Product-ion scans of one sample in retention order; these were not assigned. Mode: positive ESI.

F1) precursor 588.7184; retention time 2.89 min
strong (>30%): 199.162 227.154 247.087
medium (5-30%): 120.068 129.089 173.112 201.103 215.118 219.093 229.096 242.124 248.089 249.083 263.113

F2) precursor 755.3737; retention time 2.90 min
strong (>30%): 246.122 256.120 284.112 383.172 529.227 530.230
medium (5-30%): 120.070 129.091 159.079 229.132 279.106 285.113 344.163 362.171

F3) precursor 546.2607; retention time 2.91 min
strong (>30%): 159.083 301.137
medium (5-30%): 120.073 130.058 132.073 143.036 157.124 160.085 183.104 185.116 187.075 274.104 302.098 318.162

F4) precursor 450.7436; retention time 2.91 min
strong (>30%): 187.097
medium (5-30%): 112.080 120.074 127.079 130.058 142.078 159.082 169.088 185.155 188.099 239.135 298.148 301.137 344.152

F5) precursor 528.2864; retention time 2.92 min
strong (>30%): 302.132
medium (5-30%): 129.095 136.067 159.081 183.139 185.120 188.059 199.168 205.086 211.130 229.141 284.116 303.137 342.222

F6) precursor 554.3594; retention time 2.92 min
strong (>30%): 120.074 199.169 211.133 227.162 229.141 328.203
medium (5-30%): 129.094 136.070 159.083 169.126 191.105 215.128 230.143 329.213

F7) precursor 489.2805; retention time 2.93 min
strong (>30%): 120.073 229.142
medium (5-30%): 136.069 146.111 159.081 185.154 199.168 213.152 215.128 217.123 230.144 233.153 261.146 263.122

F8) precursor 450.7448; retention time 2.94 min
strong (>30%): 159.083 187.097
medium (5-30%): 112.080 120.075 127.079 130.056 132.074 142.078 185.154 188.101 215.089 239.136 301.135 344.152

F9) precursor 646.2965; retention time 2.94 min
strong (>30%): 120.074 219.137 247.129 360.207 397.150
medium (5-30%): 136.068 159.080 217.123 229.141 242.134 248.133 261.144 300.101 526.181

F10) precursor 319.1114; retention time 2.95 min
strong (>30%): 148.067 166.076 194.069 214.073 228.088 256.082 258.099
medium (5-30%): 120.073 134.052 166.039 176.059 186.082 188.060 200.094

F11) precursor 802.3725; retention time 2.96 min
strong (>30%): 256.139 284.134 412.191 529.267 530.271
medium (5-30%): 228.131 229.115 246.140 274.114 315.138 371.164 413.193 432.216 802.374

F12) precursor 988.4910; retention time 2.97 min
strong (>30%): 260.157 273.129 301.124 414.206 598.248 616.263 711.331 712.331 729.346 842.422 988.487
medium (5-30%): 159.090 529.231 701.346

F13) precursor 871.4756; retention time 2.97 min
strong (>30%): 227.172 306.139 328.144 532.229
medium (5-30%): 199.104 199.176 205.094 227.098 228.101 310.134 533.232 534.235 645.313 871.478

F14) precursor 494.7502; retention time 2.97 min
strong (>30%): 130.047 147.073 159.089 229.112 273.129 274.133 301.122
medium (5-30%): 160.092 169.072 173.125 223.085 239.077 298.132 414.203

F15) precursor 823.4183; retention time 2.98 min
strong (>30%): 120.079 200.134 215.134 228.130 250.114 278.107 302.166 375.195 391.190 522.258 609.289
medium (5-30%): 267.148 382.165 506.215

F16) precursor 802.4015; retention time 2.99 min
strong (>30%): 256.148 284.144 412.204 529.285
medium (5-30%): 228.137 229.122 246.147 274.123 285.146 315.149 371.177 413.208 530.287 802.400

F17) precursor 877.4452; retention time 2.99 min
strong (>30%): 159.094 228.137 229.120 246.148 284.144 412.203 529.284 699.339 798.410
medium (5-30%): 130.065 256.147 487.182 530.288 839.398

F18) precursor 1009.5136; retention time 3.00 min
strong (>30%): 283.141 301.156 365.151 436.226 464.221 478.237 577.305 692.332 878.418 1009.514
medium (5-30%): 278.116 318.186 415.199 693.333

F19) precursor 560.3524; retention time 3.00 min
strong (>30%): 263.143
medium (5-30%): 157.136 185.131 186.133 264.146
weak (<5%): 120.081 158.140 159.093 166.090 169.099 211.146 217.137 280.207 376.227

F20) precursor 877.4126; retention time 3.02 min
strong (>30%): 228.130 229.112 246.137 256.139 284.132 412.189 529.265 530.270 699.314 798.379
medium (5-30%): 159.088 301.159 432.215 799.389

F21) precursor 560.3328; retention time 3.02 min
strong (>30%): 157.129 263.134
medium (5-30%): 129.098 159.086 166.082 185.125 186.126 201.119 211.139 264.135 265.140 298.209 299.124 376.210

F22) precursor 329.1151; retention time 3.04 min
strong (>30%): 150.029 286.075 329.113
medium (5-30%): 106.060 109.004 117.053 118.059 119.067 120.073 151.033 161.049 162.105 163.068 287.075

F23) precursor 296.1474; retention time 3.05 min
strong (>30%): 110.053 124.069 125.076 164.062 211.111 212.118 225.128 269.114 283.130 285.144 286.149
medium (5-30%): 136.067 239.140 272.134

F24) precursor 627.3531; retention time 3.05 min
strong (>30%): 125.063 256.130 284.125 304.148 401.197
medium (5-30%): 129.098 159.084 211.134 227.162 261.150 285.128 385.235 402.202 624.000

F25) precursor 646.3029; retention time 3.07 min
strong (>30%): 120.074 132.095 219.138 247.132 360.213
medium (5-30%): 195.103 215.129 233.156 243.124 245.069 261.147 397.154 526.191 527.192

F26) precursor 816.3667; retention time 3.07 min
strong (>30%): 229.144 242.139 256.134 274.105 284.125 412.180 543.266 544.271
medium (5-30%): 243.119 246.113 260.147 315.131 371.151 413.181

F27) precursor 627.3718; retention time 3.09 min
strong (>30%): 229.149 272.169 300.163
medium (5-30%): 132.079 159.087 169.096 200.139 230.151 255.143 256.141 273.174 301.168 328.214 329.223

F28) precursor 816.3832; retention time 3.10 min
strong (>30%): 169.096 201.118 215.134 229.150 243.127 256.138 260.155 274.114 284.131 301.154 412.190 543.282
medium (5-30%): 187.080 187.104

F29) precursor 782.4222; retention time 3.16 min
strong (>30%): 215.140
medium (5-30%): 136.074 137.076 202.128 216.142 217.141 229.152 233.124 242.188 244.135 245.075 245.125 299.147 618.836

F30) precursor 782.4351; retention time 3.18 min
strong (>30%): 215.139
medium (5-30%): 119.047 129.101 136.076 187.150 199.140 216.139 229.118 229.151 269.980 311.135 483.575 495.153 541.260

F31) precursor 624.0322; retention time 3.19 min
strong (>30%): 622.029
medium (5-30%): 540.005
weak (<5%): 351.958 393.970 415.974 455.989 475.991 477.991 558.018 624.032

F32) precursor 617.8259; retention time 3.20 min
strong (>30%): 130.048 147.077 159.091 219.152 260.162 273.136 298.135 361.185 393.971 455.986 475.995 477.987 540.005 558.014

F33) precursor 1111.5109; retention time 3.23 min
strong (>30%): 263.137 264.141 417.250 435.214 451.163 452.170 637.225 719.302 736.296 737.295 849.382 850.384 851.379 1111.514

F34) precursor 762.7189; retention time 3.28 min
strong (>30%): 157.134 185.127
medium (5-30%): 120.077 129.102 136.075 183.152 202.081 217.137 229.152 280.166 298.215 446.211 560.275 587.287

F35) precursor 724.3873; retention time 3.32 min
strong (>30%): 215.138
medium (5-30%): 120.080 129.102 201.123 216.140 243.102 258.111 272.158 286.181 300.156 414.722 514.282 530.270 643.347

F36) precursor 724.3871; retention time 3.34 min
strong (>30%): 215.138
medium (5-30%): 129.099 185.087 185.129 216.142 284.128 300.154 343.158 355.194 371.162 447.214 459.226 530.260 721.393

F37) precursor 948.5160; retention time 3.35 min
strong (>30%): 256.140 284.136 415.232
medium (5-30%): 159.098 187.081 201.124 205.089 221.045 272.179 318.180 375.211 401.092 404.203 534.293

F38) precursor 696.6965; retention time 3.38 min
strong (>30%): 201.122 209.143 229.120 245.110
medium (5-30%): 78.874 219.107 237.138 245.138 355.263 404.047 404.995 428.739 454.212 489.256

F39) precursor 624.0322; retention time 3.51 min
strong (>30%): 622.030
medium (5-30%): 475.991 477.988 540.005 558.014
weak (<5%): 331.952 393.972 415.974 455.985 541.009 624.033

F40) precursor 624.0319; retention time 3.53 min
strong (>30%): 622.029
medium (5-30%): 477.989 540.005
weak (<5%): 289.941 331.953 393.972 413.975 455.987 475.990 558.015 624.032

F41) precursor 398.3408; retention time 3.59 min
strong (>30%): 398.340
medium (5-30%): 183.090 296.197
weak (<5%): 127.088 140.006 182.088 254.920 285.175 301.065 320.198 334.854 337.206 339.220 376.296

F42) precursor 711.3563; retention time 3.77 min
strong (>30%): 120.079 156.076 185.163 187.142 235.118 253.130 567.259 654.264
medium (5-30%): 215.137 216.097 259.094 326.174 473.220 496.216

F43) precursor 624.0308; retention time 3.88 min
strong (>30%): 622.029
medium (5-30%): 477.988 540.006 558.015
weak (<5%): 331.952 393.970 413.977 455.989 475.994 624.032

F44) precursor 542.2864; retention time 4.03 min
strong (>30%): 162.111
medium (5-30%): 66.068 103.037 163.116 242.928 335.181 347.242 351.087 365.117 381.189 404.095 483.155 483.212 484.205

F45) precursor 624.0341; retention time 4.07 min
strong (>30%): 622.029
medium (5-30%): 477.989 540.004 558.013
weak (<5%): 289.942 331.953 353.951 393.970 413.977 415.970 455.984 475.993 624.032

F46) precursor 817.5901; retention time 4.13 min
strong (>30%): 355.266 373.277
medium (5-30%): 337.256 356.269 374.280
weak (<5%): 245.155 357.270 375.283 391.287

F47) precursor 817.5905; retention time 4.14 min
strong (>30%): 355.266 356.269 373.277
medium (5-30%): 337.256 374.280
weak (<5%): 245.156 319.244 357.271 375.283 391.287

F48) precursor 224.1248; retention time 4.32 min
strong (>30%): 149.023
medium (5-30%): 93.034 121.027 135.044 150.026 167.033 219.063
weak (<5%): 80.006 101.950 103.055 105.898 122.030 141.969 163.046

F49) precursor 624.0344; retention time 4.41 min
strong (>30%): 622.029
medium (5-30%): 477.989 540.005 558.016
weak (<5%): 331.953 393.973 413.976 415.972 475.992 624.032

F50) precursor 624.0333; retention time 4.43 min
strong (>30%): 622.029
medium (5-30%): 393.971 477.990 540.005 558.016
weak (<5%): 331.952 413.976 475.995 624.037

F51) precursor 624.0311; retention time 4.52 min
strong (>30%): 622.029
medium (5-30%): 393.972 477.986 540.005
weak (<5%): 290.927 413.979 415.972 455.985 457.986 475.995 558.017 624.034

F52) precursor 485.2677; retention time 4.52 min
strong (>30%): 162.113
medium (5-30%): 163.148 212.972 261.905 278.904 282.148 308.882 323.312 324.155 327.958 330.897 359.822 363.959 426.187

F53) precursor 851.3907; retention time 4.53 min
strong (>30%): 437.192
medium (5-30%): 438.196 439.203 552.108
weak (<5%): 126.137 282.134 311.708 436.728 484.716 524.808 530.823 672.246 692.321 727.995

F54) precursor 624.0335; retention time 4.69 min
strong (>30%): 622.029
medium (5-30%): 477.988 540.005
weak (<5%): 331.951 393.971 413.976 415.971 455.986 475.995 541.009 558.012 624.032

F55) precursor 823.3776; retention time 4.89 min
strong (>30%): 437.193 438.195
medium (5-30%): 409.172 439.197
weak (<5%): 303.118 410.178 441.995

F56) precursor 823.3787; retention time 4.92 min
strong (>30%): 437.192
medium (5-30%): 409.172 438.196 439.196
weak (<5%): 388.207 407.232 410.175 437.255 490.664 525.883

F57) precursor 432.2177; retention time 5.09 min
strong (>30%): 119.079 135.073
medium (5-30%): 107.080 110.968 120.084 136.077 144.016 147.058 153.021 166.030 175.034 185.003 233.061 300.100

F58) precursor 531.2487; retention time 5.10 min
strong (>30%): 119.079
medium (5-30%): 118.080 120.083 133.059 135.074 263.116
weak (<5%): 91.050 105.064 107.080 117.061 129.049 133.095 199.098 227.065

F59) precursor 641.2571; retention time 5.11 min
strong (>30%): 119.080 166.030 175.035 233.064 300.097 367.132
medium (5-30%): 161.089 169.043 236.078 242.073 257.019 391.090 434.160 437.172

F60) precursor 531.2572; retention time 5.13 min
strong (>30%): 119.082
medium (5-30%): 105.067 111.037 118.082 120.084 133.060 135.075 263.120
weak (<5%): 104.057 107.082 134.061 143.079 264.126 437.206

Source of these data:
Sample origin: Homo sapiens
Instrument: maXis
Preparation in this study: C18 reversed-phase LC-MS/MS, positive polarity, maXis instrument.
Run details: material: stool; clinical group: inflammatory bowel disease; method: C18 LC-MS/MS, positive mode, maXis
Dataset: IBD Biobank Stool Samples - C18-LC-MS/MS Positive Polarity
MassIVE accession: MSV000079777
